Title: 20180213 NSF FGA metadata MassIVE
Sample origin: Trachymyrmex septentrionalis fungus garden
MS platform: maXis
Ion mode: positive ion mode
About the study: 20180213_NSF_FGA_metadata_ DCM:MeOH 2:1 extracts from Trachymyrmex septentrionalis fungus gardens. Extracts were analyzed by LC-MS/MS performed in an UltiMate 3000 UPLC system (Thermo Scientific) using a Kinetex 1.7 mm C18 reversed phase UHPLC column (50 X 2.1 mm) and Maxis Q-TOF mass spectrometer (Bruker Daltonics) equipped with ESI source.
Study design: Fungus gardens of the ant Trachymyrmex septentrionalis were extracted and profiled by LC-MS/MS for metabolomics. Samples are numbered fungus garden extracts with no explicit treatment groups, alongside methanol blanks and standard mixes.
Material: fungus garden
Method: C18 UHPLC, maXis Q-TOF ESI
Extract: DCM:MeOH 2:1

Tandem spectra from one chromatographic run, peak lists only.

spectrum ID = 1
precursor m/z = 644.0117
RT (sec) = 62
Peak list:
644.0102; 999,
639.9703; 63,
637.9011; 48,
635.7827; 37,
631.0083; 107,
624.9726; 93,
622.0581; 80,
619.9335; 62,
606.1398; 41,
602.0753; 66,
602.0216; 559,
582.0498; 74,
558.0220; 46,
500.0192; 132,
499.8831; 53,
459.7978; 107,
454.0015; 62,
367.0137; 61,
346.3963; 108,
288.9927; 77,
223.0896; 51

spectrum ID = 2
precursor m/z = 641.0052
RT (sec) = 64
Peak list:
641.0109; 248,
637.9789; 116,
622.0406; 92,
603.0255; 198,
602.9307; 87,
602.0316; 999,
601.0227; 90,
595.9533; 132,
582.0139; 217,
547.0220; 169,
537.9945; 169,
532.1885; 145,
517.9915; 148,
513.3809; 193,
482.9359; 151,
477.9956; 98,
476.1133; 140,
474.0087; 238,
456.0159; 122,
426.9121; 156,
418.0047; 264,
410.9696; 135,
396.0573; 206,
380.9231; 169,
379.8559; 130,
328.6675; 135,
310.6675; 262,
280.3412; 198

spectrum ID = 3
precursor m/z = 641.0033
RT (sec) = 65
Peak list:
640.9984; 204,
617.9492; 112,
604.0324; 301,
602.0190; 999,
562.1039; 279,
558.0076; 156,
550.9164; 190,
525.0547; 327,
516.2617; 187,
478.9856; 176,
418.0009; 181,
393.9646; 137,
390.4120; 190,
320.9792; 271,
319.0119; 243,
318.0818; 179,
277.0973; 198,
133.9485; 273

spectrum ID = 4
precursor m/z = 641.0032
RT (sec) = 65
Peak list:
641.0056; 414,
637.9617; 74,
624.0034; 58,
620.0128; 83,
619.9548; 107,
603.0165; 179,
602.1510; 92,
602.0162; 999,
601.9421; 107,
598.8914; 80,
582.0363; 114,
564.9155; 43,
559.9799; 127,
551.9875; 66,
541.0061; 41,
518.0040; 53,
503.8856; 78,
500.0522; 122,
445.0029; 95,
438.0527; 59,
402.9951; 68,
386.9818; 101,
380.9455; 107,
310.0284; 72,
301.9560; 83,
290.9133; 56,
287.9624; 64,
273.1100; 79,
266.9162; 135,
264.0451; 70,
252.8936; 73

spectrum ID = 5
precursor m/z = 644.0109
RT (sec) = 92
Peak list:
644.0137; 999,
639.9620; 134,
619.9575; 110,
603.0209; 172,
602.1135; 70,
602.0176; 483,
583.0273; 106,
582.0184; 132,
575.0663; 126,
542.9871; 92,
531.0347; 124,
528.8879; 128,
519.9966; 54,
518.0577; 130,
517.9763; 132,
503.9937; 124,
484.9879; 148,
464.8751; 146,
458.8828; 200,
439.9442; 128,
417.9569; 102,
415.9846; 152,
414.0255; 102,
389.0402; 86,
376.8823; 154,
359.0836; 174,
313.9298; 160,
311.0956; 82,
309.9535; 130,
285.0193; 164,
276.0703; 72,
267.9369; 88,
221.0480; 142,
217.0277; 176

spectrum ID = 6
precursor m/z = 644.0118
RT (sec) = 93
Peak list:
644.0096; 999,
640.8448; 102,
636.0214; 137,
623.0118; 151,
619.9610; 224,
604.0287; 107,
603.9753; 83,
603.0297; 154,
602.0282; 668,
599.9543; 94,
594.1237; 89,
582.0198; 178,
561.9974; 87,
541.9971; 80,
515.9286; 100,
501.9705; 129,
481.9569; 73,
478.9527; 135,
478.8736; 87,
478.1880; 80,
477.9791; 94,
473.9858; 115,
455.9969; 86,
453.9804; 92,
444.9466; 108,
428.0443; 95,
420.0456; 118,
416.9688; 89,
329.9885; 81,
328.0344; 76,
311.1328; 132,
302.0311; 121,
296.9472; 105,
293.0186; 140,
249.9633; 122,
232.9890; 110

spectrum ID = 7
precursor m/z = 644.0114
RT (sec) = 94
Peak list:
644.0046; 999,
639.9761; 215,
639.9255; 83,
637.9648; 155,
621.9686; 66,
620.9808; 83,
619.9711; 130,
618.9709; 162,
607.5120; 45,
603.7362; 53,
603.0242; 107,
602.0316; 692,
601.9853; 239,
599.9929; 102,
597.9586; 122,
584.0041; 131,
582.1115; 102,
582.0193; 43,
562.0008; 69,
540.9905; 80,
530.9438; 70,
518.0344; 109,
517.9914; 86,
494.8895; 46,
477.9597; 85,
412.9658; 155,
353.0213; 131,
331.9561; 99,
328.9855; 142,
228.9211; 98,
192.9366; 106

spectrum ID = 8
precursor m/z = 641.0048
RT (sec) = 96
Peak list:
641.0025; 156,
637.9579; 76,
618.0116; 122,
604.0113; 110,
603.0857; 89,
602.0206; 999,
584.0215; 88,
582.3919; 66,
582.0728; 110,
581.4891; 60,
555.0694; 129,
541.9952; 53,
541.0108; 84,
534.0029; 69,
518.0163; 61,
517.9543; 49,
515.7812; 72,
492.8102; 66,
487.0426; 54,
451.9460; 73,
435.0267; 51,
425.9971; 69,
405.3394; 115,
371.0101; 93,
360.9888; 99,
355.1801; 108,
355.0306; 100,
354.9961; 80,
353.1500; 47,
334.9247; 74,
320.9883; 68,
290.0408; 83,
281.7689; 68,
262.2640; 85,
242.9676; 104,
239.0541; 74

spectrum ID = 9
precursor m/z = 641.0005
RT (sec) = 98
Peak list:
640.9954; 222,
637.9464; 43,
634.2750; 27,
621.9939; 56,
619.9634; 62,
615.9156; 58,
604.0205; 77,
603.0187; 139,
602.9513; 120,
602.0178; 999,
601.9061; 40,
583.0349; 52,
582.0052; 56,
576.8994; 37,
572.7874; 83,
571.1373; 68,
563.0322; 54,
505.0482; 45,
502.9690; 78,
484.9409; 92,
473.8976; 63,
470.0477; 53,
455.9240; 60,
388.9438; 73,
381.9977; 72,
381.1473; 80,
356.9427; 63,
355.0537; 68,
347.9737; 42,
305.0692; 79,
246.9897; 39

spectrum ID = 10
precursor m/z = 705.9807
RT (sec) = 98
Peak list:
705.9769; 999,
703.9896; 83,
690.0042; 112,
685.9685; 67,
662.5193; 56,
659.8906; 90,
644.0178; 225,
632.8025; 101,
629.1256; 189,
624.0407; 126,
623.0245; 79,
622.0286; 263,
619.9551; 76,
613.4565; 94,
612.8132; 77,
612.1376; 110,
603.0015; 126,
602.1005; 106,
602.0273; 335,
601.9849; 128,
583.0028; 113,
582.0361; 54,
561.9850; 128,
560.9438; 72,
545.0216; 101,
542.9338; 108,
502.7846; 97,
436.9986; 59,
379.2061; 76,
377.9261; 184,
373.1166; 108,
310.0334; 99,
234.8602; 131

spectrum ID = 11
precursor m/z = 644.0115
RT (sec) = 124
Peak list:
644.0156; 999,
640.9991; 98,
639.9940; 80,
637.9639; 39,
623.9847; 53,
619.9738; 74,
603.0203; 250,
602.0213; 543,
601.0770; 36,
585.9622; 54,
582.0876; 64,
581.9941; 66,
566.7945; 84,
562.0473; 54,
562.0160; 63,
558.0173; 58,
540.0055; 188,
539.0267; 55,
538.0134; 31,
518.0032; 98,
515.0207; 85,
508.9860; 105,
455.9921; 54,
405.0621; 66,
394.9921; 78,
393.9751; 88,
390.9706; 72,
300.9873; 59,
212.9177; 96,
201.0067; 68

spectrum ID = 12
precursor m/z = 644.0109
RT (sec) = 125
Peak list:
644.0148; 680,
641.9467; 109,
641.0015; 83,
640.0322; 91,
639.9779; 111,
631.9954; 85,
621.9454; 91,
619.9516; 59,
617.9929; 115,
606.5260; 58,
603.0339; 182,
602.0247; 999,
582.0101; 135,
571.0005; 60,
547.0057; 76,
540.0010; 86,
539.3051; 66,
513.1046; 54,
500.0028; 80,
494.9965; 80,
489.0896; 92,
475.9897; 70,
463.0498; 127,
438.1002; 60,
435.9803; 53,
417.9483; 81,
393.9748; 149,
385.0493; 96,
351.0161; 60,
333.1552; 116,
332.1263; 96,
278.9998; 89,
265.1093; 90,
264.0511; 74,
203.0621; 85,
171.9565; 71

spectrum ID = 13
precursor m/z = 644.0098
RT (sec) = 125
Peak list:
644.0046; 999,
641.4870; 66,
640.9643; 61,
603.0370; 69,
602.9755; 115,
602.0767; 98,
602.0283; 538,
599.9669; 75,
582.0095; 241,
581.9394; 79,
577.9436; 88,
562.0222; 68,
543.0421; 91,
541.0049; 62,
539.9732; 57,
522.0120; 121,
518.0306; 131,
500.0039; 83,
491.9419; 84,
461.0742; 88,
455.9607; 83,
426.9453; 83,
407.9810; 66,
407.0970; 73,
383.0511; 101,
353.9559; 99,
347.1256; 127,
309.9542; 80,
305.9563; 69,
268.9830; 138,
242.0178; 65,
241.0373; 137,
227.9256; 116,
223.0713; 75,
204.9785; 76,
99.9956; 97

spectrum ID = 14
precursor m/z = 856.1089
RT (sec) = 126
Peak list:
810.8719; 37,
801.9371; 57,
713.8934; 117,
666.9324; 46,
649.2341; 35,
647.0256; 69,
645.0243; 118,
644.0106; 999,
643.9478; 134,
641.1143; 64,
630.9581; 62,
622.2231; 39,
617.7949; 71,
614.9788; 46,
608.9343; 51,
567.0023; 45,
519.1965; 94,
510.7935; 82,
508.0659; 62,
487.9630; 145,
484.0119; 83,
451.0850; 72,
444.0701; 76,
399.0088; 40,
366.9959; 57,
350.0796; 44,
235.0876; 84,
235.0562; 50,
233.9995; 69,
196.8566; 108,
194.8576; 80

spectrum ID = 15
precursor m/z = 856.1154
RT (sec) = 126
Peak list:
826.8588; 55,
807.0613; 43,
786.8156; 69,
705.9996; 97,
645.0179; 221,
644.0145; 999,
643.8727; 47,
622.0115; 81,
616.9677; 57,
609.8805; 81,
558.7043; 82,
502.9177; 55,
480.9357; 76,
480.7435; 56,
452.1396; 80,
441.8911; 82,
428.5050; 75,
354.7950; 60,
276.1207; 45,
274.9218; 93,
265.1339; 78,
235.0953; 162,
235.0515; 84,
211.0914; 96,
185.0521; 128,
180.9876; 47

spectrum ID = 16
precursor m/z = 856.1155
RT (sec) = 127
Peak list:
802.9388; 50,
745.4672; 38,
743.1074; 77,
699.7831; 82,
677.9877; 87,
646.0219; 111,
645.0120; 148,
644.8756; 155,
644.0106; 999,
643.8708; 105,
641.9852; 67,
623.0167; 74,
612.9973; 97,
610.2819; 78,
603.3961; 115,
602.0202; 126,
567.0751; 148,
553.0942; 58,
483.7766; 64,
477.1549; 87,
459.0735; 94,
454.1770; 68,
451.5350; 43,
235.0898; 61,
221.0258; 89,
198.0664; 71,
191.0696; 116

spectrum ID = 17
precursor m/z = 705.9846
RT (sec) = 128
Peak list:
705.9861; 999,
697.9887; 86,
690.0118; 51,
689.9688; 57,
686.0055; 86,
674.2150; 51,
645.9920; 77,
644.9933; 125,
644.0135; 598,
622.0245; 104,
613.9871; 89,
606.9668; 95,
603.0483; 82,
602.0104; 462,
582.0278; 164,
575.8109; 125,
565.8757; 63,
562.0034; 102,
549.0413; 85,
539.9999; 90,
521.0009; 71,
518.0142; 76,
505.0885; 54,
487.8802; 90,
471.1342; 63,
463.8929; 86,
462.0488; 85,
408.4118; 126,
396.0566; 51,
391.0558; 71,
373.1103; 84,
371.0311; 90,
369.9555; 118,
349.9809; 174,
340.0645; 86,
323.1159; 113

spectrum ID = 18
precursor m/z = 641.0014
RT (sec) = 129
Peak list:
640.9952; 77,
637.9523; 45,
629.7529; 44,
622.0308; 107,
619.9601; 39,
617.9719; 82,
604.2018; 34,
603.0146; 135,
602.2125; 74,
602.0244; 999,
599.9615; 84,
595.9572; 54,
594.0412; 85,
591.4119; 58,
583.1313; 99,
582.0430; 94,
581.1993; 66,
553.0789; 36,
552.8931; 46,
540.9993; 54,
540.0057; 39,
518.0103; 134,
477.9944; 66,
476.9829; 60,
469.1463; 89,
457.9969; 38,
456.0224; 83,
409.0640; 60,
383.0974; 67,
381.2377; 65,
374.9381; 68,
324.0793; 77,
309.9824; 107,
229.9383; 47,
165.0228; 83

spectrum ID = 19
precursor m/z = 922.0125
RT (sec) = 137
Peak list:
922.0042; 999,
918.1461; 118,
907.9800; 85,
883.1578; 89,
881.2587; 52,
876.0736; 61,
854.1514; 83,
819.3256; 122,
794.4595; 81,
772.0208; 96,
732.1264; 100,
729.0284; 79,
705.9460; 90,
690.0002; 54,
684.1201; 90,
644.0100; 129,
606.0171; 118,
604.0330; 102,
602.0286; 83,
577.0572; 65,
575.4525; 144,
540.0923; 94,
527.1057; 65,
518.0883; 96,
495.1577; 159,
489.7699; 151,
455.0368; 118,
383.1621; 89,
304.1222; 96,
301.0582; 116,
296.1442; 89,
283.0591; 102,
265.0414; 90,
249.0378; 148,
175.0734; 190

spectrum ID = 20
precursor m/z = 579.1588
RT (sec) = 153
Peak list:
573.1122; 41,
571.1050; 106,
545.1904; 64,
544.0161; 49,
520.1649; 94,
518.2193; 92,
442.9904; 52,
428.9832; 59,
415.1212; 108,
375.1202; 81,
367.0433; 88,
362.9995; 108,
359.2549; 85,
337.0994; 116,
330.9516; 90,
304.0731; 130,
303.0773; 184,
302.0688; 120,
301.1129; 63,
301.0727; 999,
301.0305; 62,
279.0625; 130,
269.0700; 88,
241.9958; 84,
208.0103; 73,
186.0365; 94

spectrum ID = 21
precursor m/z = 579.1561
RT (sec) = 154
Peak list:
542.1327; 23,
541.1578; 24,
520.9119; 44,
511.9276; 33,
474.1115; 47,
426.0406; 57,
408.9925; 30,
372.0589; 31,
367.0099; 27,
350.8924; 31,
345.1060; 56,
344.3903; 72,
342.1575; 49,
341.1468; 54,
329.0599; 47,
305.1127; 29,
304.2250; 27,
303.0655; 105,
302.0775; 202,
301.1618; 56,
301.0748; 999,
301.0060; 44,
299.1434; 48,
298.1375; 57,
273.0202; 78,
267.1088; 34,
251.9756; 31,
239.9431; 41,
234.1332; 41,
226.0210; 38,
208.0124; 41,
160.0440; 51,
154.0858; 40

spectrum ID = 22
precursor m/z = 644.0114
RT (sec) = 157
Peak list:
644.0060; 200,
639.9614; 119,
638.9724; 164,
638.0053; 110,
633.3173; 99,
617.9615; 99,
603.0324; 164,
602.1483; 130,
602.0228; 999,
593.0535; 127,
582.0277; 216,
575.2053; 107,
562.0126; 99,
518.0016; 102,
513.9233; 93,
506.0809; 128,
455.9931; 94,
448.9735; 93,
442.0647; 94,
420.0738; 159,
414.0548; 93,
407.1487; 122,
393.9808; 156,
378.9839; 123,
373.0340; 125,
371.9909; 107,
352.1126; 138,
329.9552; 102,
329.1901; 110,
306.0923; 106,
304.0727; 114,
288.1129; 93,
227.0535; 119,
222.9139; 145,
219.1432; 104,
209.0295; 156

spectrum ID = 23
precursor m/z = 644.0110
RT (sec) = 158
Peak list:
644.0172; 337,
641.1727; 130,
619.9734; 118,
604.0165; 159,
603.0228; 268,
602.0302; 999,
582.0496; 118,
582.0087; 157,
543.0005; 110,
540.0157; 112,
522.0245; 112,
517.9969; 125,
477.1383; 98,
462.8138; 154,
441.1661; 152,
437.1815; 119,
437.1519; 98,
436.9300; 125,
435.9895; 98,
433.9859; 94,
413.1145; 168,
397.1252; 112,
374.0959; 98,
368.1766; 159,
363.0848; 119,
361.0956; 166,
351.9561; 177,
337.0567; 96,
336.0820; 166,
276.0834; 185,
269.1077; 163,
220.0771; 161,
187.0225; 168,
155.1037; 143,
127.0453; 132,
118.9471; 145

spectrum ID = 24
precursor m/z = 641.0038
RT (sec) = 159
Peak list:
640.9965; 173,
622.0925; 72,
615.1165; 109,
604.0173; 155,
603.0806; 99,
603.0178; 183,
602.0247; 999,
582.0176; 158,
578.1223; 72,
567.5367; 76,
567.1738; 82,
561.5302; 97,
546.1567; 70,
518.0109; 158,
515.0782; 108,
479.9815; 83,
457.0120; 76,
451.0753; 96,
434.9927; 125,
384.2481; 82,
381.1071; 104,
379.1764; 78,
377.0704; 87,
373.9709; 108,
355.1480; 90,
355.1010; 69,
309.9377; 101,
308.0553; 124,
300.1018; 154,
287.0393; 107,
281.0776; 141,
279.0729; 83,
254.9859; 80,
220.0671; 103,
186.9706; 109,
127.0515; 145

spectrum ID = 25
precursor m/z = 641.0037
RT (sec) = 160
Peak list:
641.0006; 399,
619.9678; 192,
603.0143; 210,
602.0301; 999,
562.0023; 116,
555.0068; 118,
543.0077; 124,
540.0015; 207,
518.0241; 249,
485.4862; 122,
477.0775; 127,
471.1067; 133,
455.9901; 124,
436.9630; 124,
419.1625; 210,
404.1010; 159,
385.1235; 129,
379.0548; 127,
369.0030; 139,
367.1485; 129,
351.9551; 151,
348.9442; 133,
346.1103; 142,
338.9937; 170,
337.0201; 133,
333.0720; 190,
325.0829; 135,
319.0213; 157,
317.0836; 129,
315.9756; 183,
283.1404; 157,
257.1900; 135,
251.9853; 190,
237.0862; 137,
209.8879; 133,
172.0632; 155

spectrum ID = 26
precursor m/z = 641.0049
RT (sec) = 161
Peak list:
639.3029; 179,
619.9764; 87,
617.9753; 114,
603.1576; 110,
603.0272; 305,
602.0291; 999,
576.2102; 90,
551.0441; 83,
537.0328; 100,
535.1484; 80,
518.0009; 120,
469.1318; 83,
457.9929; 115,
457.0022; 129,
453.1562; 97,
445.0711; 120,
440.0117; 100,
439.0728; 90,
435.0791; 121,
412.2651; 146,
402.9516; 93,
359.2287; 82,
341.1571; 79,
317.0201; 103,
316.1214; 108,
311.1057; 80,
308.0428; 87,
305.1048; 135,
295.0606; 97,
274.0909; 84,
251.1366; 121,
208.0222; 106,
207.9866; 139,
207.0983; 110,
201.0670; 94,
188.0300; 98

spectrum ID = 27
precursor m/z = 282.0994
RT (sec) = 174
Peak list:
263.0193; 999,
251.0768; 135,
249.1698; 139,
240.0751; 104,
233.0168; 108,
231.0882; 129,
229.0541; 148,
223.0653; 166,
219.0177; 62,
207.1123; 173,
205.0002; 112,
200.2015; 130,
197.0940; 68,
190.1819; 55,
177.0908; 166,
165.1530; 130,
147.0112; 147,
135.1189; 124,
123.0405; 156,
114.0907; 134,
111.0463; 130

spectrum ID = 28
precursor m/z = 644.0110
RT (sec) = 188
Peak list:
644.0097; 422,
642.0417; 164,
641.2549; 178,
640.9946; 280,
622.0107; 142,
604.0043; 144,
603.0244; 154,
602.0266; 999,
601.8208; 148,
597.1841; 221,
565.1802; 191,
553.1525; 142,
545.3022; 158,
519.9973; 138,
518.0165; 207,
477.9931; 166,
425.0333; 194,
398.9937; 170,
397.1520; 164,
394.1027; 182,
369.0350; 184,
356.9883; 154,
335.0544; 172,
332.9504; 194,
325.0419; 164,
293.1623; 138,
279.9770; 201,
271.0454; 152,
269.0823; 160,
255.0890; 146,
254.9326; 138,
253.0770; 158,
225.1186; 162,
203.0822; 156,
199.0430; 134,
156.0772; 186

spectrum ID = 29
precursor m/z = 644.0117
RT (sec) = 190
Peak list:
644.0087; 420,
641.2704; 138,
606.2510; 111,
602.0828; 128,
602.0195; 999,
595.2606; 168,
595.1811; 113,
590.2691; 132,
582.0078; 130,
581.9708; 172,
579.1907; 122,
539.0136; 130,
534.1468; 174,
511.2132; 154,
459.2426; 182,
453.2714; 144,
431.0895; 124,
427.2120; 138,
427.1135; 118,
413.9299; 134,
395.1704; 176,
382.2302; 122,
379.0975; 188,
345.2065; 168,
343.0928; 130,
331.9615; 136,
326.1194; 109,
295.1124; 120,
291.1941; 158,
290.9714; 150,
283.0859; 176,
222.9882; 201,
207.9677; 164,
149.0568; 172,
133.0994; 203,
128.0780; 126

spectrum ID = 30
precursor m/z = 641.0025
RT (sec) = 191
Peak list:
640.9936; 177,
603.0148; 132,
602.0236; 999,
585.2043; 98,
546.1602; 93,
540.0112; 105,
528.0866; 95,
520.0085; 92,
469.9818; 92,
452.1154; 82,
447.0320; 89,
445.1621; 107,
435.1932; 85,
423.2068; 105,
418.1924; 99,
415.2106; 79,
413.1637; 87,
403.1119; 102,
395.2057; 83,
395.0155; 86,
368.0931; 95,
331.9524; 118,
330.9998; 83,
328.9895; 95,
323.1142; 85,
315.1689; 95,
309.9474; 82,
287.0514; 79,
273.1410; 102,
256.1570; 86,
253.1236; 80,
198.1418; 89,
197.1179; 112,
187.1434; 94,
183.1480; 90,
175.0774; 102

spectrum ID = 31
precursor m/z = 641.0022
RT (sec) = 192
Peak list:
641.0036; 170,
639.1830; 71,
603.0224; 100,
602.0246; 999,
583.2641; 65,
577.1453; 70,
560.2620; 67,
540.0159; 67,
539.2125; 82,
518.0022; 74,
497.1699; 88,
490.0577; 79,
485.2009; 86,
458.0115; 74,
453.1623; 106,
450.1271; 96,
439.9732; 72,
412.1036; 72,
395.0359; 84,
393.9615; 74,
393.1165; 88,
385.2063; 77,
383.2345; 103,
373.0874; 100,
371.1756; 89,
357.1035; 146,
353.9586; 68,
341.2248; 71,
341.1898; 82,
325.1641; 98,
288.9249; 67,
276.0938; 71,
267.1087; 137,
233.0617; 77,
216.1059; 124,
157.0462; 96

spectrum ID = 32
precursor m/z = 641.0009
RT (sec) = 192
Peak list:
641.0079; 229,
625.9850; 74,
621.9697; 74,
616.9849; 77,
605.1749; 93,
603.3180; 85,
603.0211; 122,
602.0981; 110,
602.0253; 999,
601.9061; 77,
599.9822; 82,
599.1235; 76,
582.0185; 205,
562.0295; 93,
531.2400; 74,
504.1523; 170,
503.1143; 75,
497.1707; 82,
486.2455; 80,
485.2855; 104,
470.1256; 85,
457.0767; 95,
456.0084; 80,
443.1501; 89,
408.1390; 101,
343.1456; 72,
332.9989; 78,
327.1449; 119,
312.0063; 78,
301.1318; 83,
300.1566; 93,
279.1260; 111,
250.1227; 123,
212.0854; 72,
203.1126; 102,
151.0378; 77

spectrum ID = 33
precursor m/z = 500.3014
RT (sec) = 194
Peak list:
500.2998; 999,
484.2990; 97,
483.2866; 47,
482.2970; 166,
465.2963; 28,
457.3159; 26,
456.3372; 40,
456.3154; 40,
456.2667; 27,
438.3033; 41,
426.2975; 30,
421.1279; 22,
420.3059; 34,
383.9636; 27,
377.2087; 26,
362.1016; 25,
249.1507; 33,
234.1485; 47,
221.1157; 19,
219.1425; 38,
214.1171; 34,
188.1456; 117,
185.0951; 38,
184.0738; 20,
178.0946; 26,
176.1420; 19,
173.1048; 41,
155.0724; 31,
145.1000; 21,
139.0579; 24,
139.0245; 20,
135.0807; 26,
134.1010; 53,
127.0723; 26,
121.0902; 53,
109.0661; 22

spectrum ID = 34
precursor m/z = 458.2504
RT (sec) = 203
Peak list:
450.1739; 54,
414.2704; 40,
410.2012; 71,
396.1509; 37,
391.2135; 51,
389.2236; 47,
347.1732; 43,
345.1809; 50,
341.2339; 38,
335.1924; 44,
325.1067; 60,
317.1676; 42,
313.1378; 52,
291.1703; 46,
287.1648; 36,
281.0883; 35,
249.1519; 144,
233.1542; 47,
233.0934; 53,
233.0736; 60,
231.1396; 68,
205.0505; 64,
203.1449; 51,
197.1391; 65,
189.1147; 97,
185.1350; 92,
185.0763; 127,
184.0740; 999,
177.1088; 72,
175.1505; 107,
171.1038; 49,
167.1033; 79,
160.1187; 56,
149.0943; 65,
138.1015; 39,
137.0590; 65

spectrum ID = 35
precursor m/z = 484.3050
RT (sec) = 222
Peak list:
484.3040; 999,
482.3506; 106,
482.3199; 117,
482.2760; 134,
468.3019; 95,
466.4081; 71,
466.2940; 252,
449.2666; 104,
441.1931; 80,
440.3062; 107,
438.3033; 79,
433.2463; 80,
414.1725; 76,
341.2500; 72,
304.0852; 72,
297.0437; 81,
286.9340; 74,
276.1875; 88,
275.1159; 105,
269.2057; 81,
266.1905; 92,
263.1522; 92,
255.1433; 79,
215.1405; 83,
211.1492; 142,
203.0745; 102,
201.1244; 90,
194.1205; 84,
186.0691; 96,
179.1068; 94,
169.1005; 88,
161.1144; 84,
159.1147; 80,
148.1145; 95,
147.0793; 135,
119.0905; 91

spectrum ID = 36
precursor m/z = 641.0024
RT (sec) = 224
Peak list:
639.3187; 145,
637.9755; 193,
604.2537; 114,
603.0330; 232,
602.0214; 999,
579.2829; 114,
570.2170; 192,
548.8963; 128,
539.9999; 224,
538.0100; 122,
534.3302; 192,
513.2798; 160,
478.0042; 188,
465.1592; 128,
455.9727; 149,
447.1931; 145,
393.9140; 161,
390.1243; 151,
378.9796; 144,
370.1530; 133,
370.0309; 124,
361.1167; 174,
342.0647; 115,
330.1181; 144,
327.1105; 121,
319.2185; 124,
311.1808; 135,
307.0510; 115,
269.9760; 114,
189.1631; 138,
187.1244; 177,
186.9884; 145,
183.0735; 137,
174.1396; 122,
167.0688; 158,
139.0793; 160

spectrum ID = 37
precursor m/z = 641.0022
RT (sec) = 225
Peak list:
640.9960; 149,
620.2220; 156,
612.1583; 115,
603.0240; 219,
602.0226; 999,
600.2339; 133,
560.2857; 109,
533.9850; 149,
527.3769; 109,
519.1087; 114,
487.1887; 133,
481.2800; 123,
478.2732; 143,
471.1615; 110,
458.2573; 133,
421.1730; 112,
369.2834; 159,
363.1606; 128,
337.1483; 110,
337.0016; 159,
327.1467; 136,
321.2047; 119,
315.1768; 223,
313.1459; 156,
312.2013; 162,
311.0061; 148,
295.1157; 117,
289.1684; 128,
283.0846; 107,
273.2180; 145,
231.0601; 136,
184.0465; 148,
179.0669; 132,
149.0581; 138,
117.0710; 127,
107.0850; 140

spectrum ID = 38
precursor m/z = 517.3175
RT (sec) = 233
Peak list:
517.3177; 633,
499.2936; 404,
485.3460; 711,
483.2581; 424,
471.3076; 622,
452.3181; 610,
405.2936; 393,
395.2168; 649,
381.2895; 474,
379.2310; 680,
379.0847; 412,
373.2536; 377,
369.1970; 377,
352.2398; 377,
281.1216; 439,
247.1753; 377,
239.1376; 602,
235.1246; 385,
211.1492; 435,
206.1609; 381,
203.1486; 746,
195.1110; 602,
187.1505; 851,
185.1331; 999,
185.0947; 381,
175.1121; 610,
175.0734; 478,
163.1167; 435,
161.0942; 564,
159.1133; 435,
158.1031; 377,
152.0337; 416,
149.0971; 532,
147.1173; 567,
145.1011; 715,
105.0685; 529

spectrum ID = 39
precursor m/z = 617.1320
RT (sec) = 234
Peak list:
617.1273; 996,
598.1351; 342,
597.2452; 306,
577.2846; 322,
559.2188; 247,
558.0295; 465,
540.0009; 999,
487.2517; 250,
477.9965; 635,
455.9881; 250,
442.1265; 312,
439.0715; 299,
395.2191; 267,
391.9676; 293,
354.9438; 286,
337.1273; 394,
331.9493; 410,
309.0284; 319,
308.0305; 303,
302.8412; 371,
291.9438; 267,
284.1144; 280,
277.0425; 257,
269.9309; 400,
258.1029; 322,
247.9965; 247,
240.1733; 430,
229.1326; 250,
227.1351; 364,
213.1315; 267,
183.9528; 283,
151.0366; 299,
129.0556; 296,
123.0799; 472,
105.0700; 312,
97.0661; 267

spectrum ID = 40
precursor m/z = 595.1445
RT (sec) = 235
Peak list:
581.1274; 85,
557.3238; 72,
555.2906; 97,
553.2997; 114,
552.2423; 72,
551.2376; 74,
543.1794; 75,
532.1082; 86,
518.1722; 69,
501.2945; 76,
498.2733; 92,
487.2675; 72,
479.2771; 80,
445.1907; 89,
438.2992; 71,
406.0920; 74,
403.1049; 89,
400.1147; 108,
392.1914; 84,
347.0883; 75,
341.0873; 71,
324.1091; 71,
303.1888; 68,
291.0885; 143,
288.0729; 77,
287.0567; 542,
285.1208; 83,
249.1479; 73,
231.1008; 111,
184.0744; 390,
176.0702; 77,
162.1077; 87,
148.0510; 213,
147.0446; 999,
119.0506; 92,
105.0598; 97
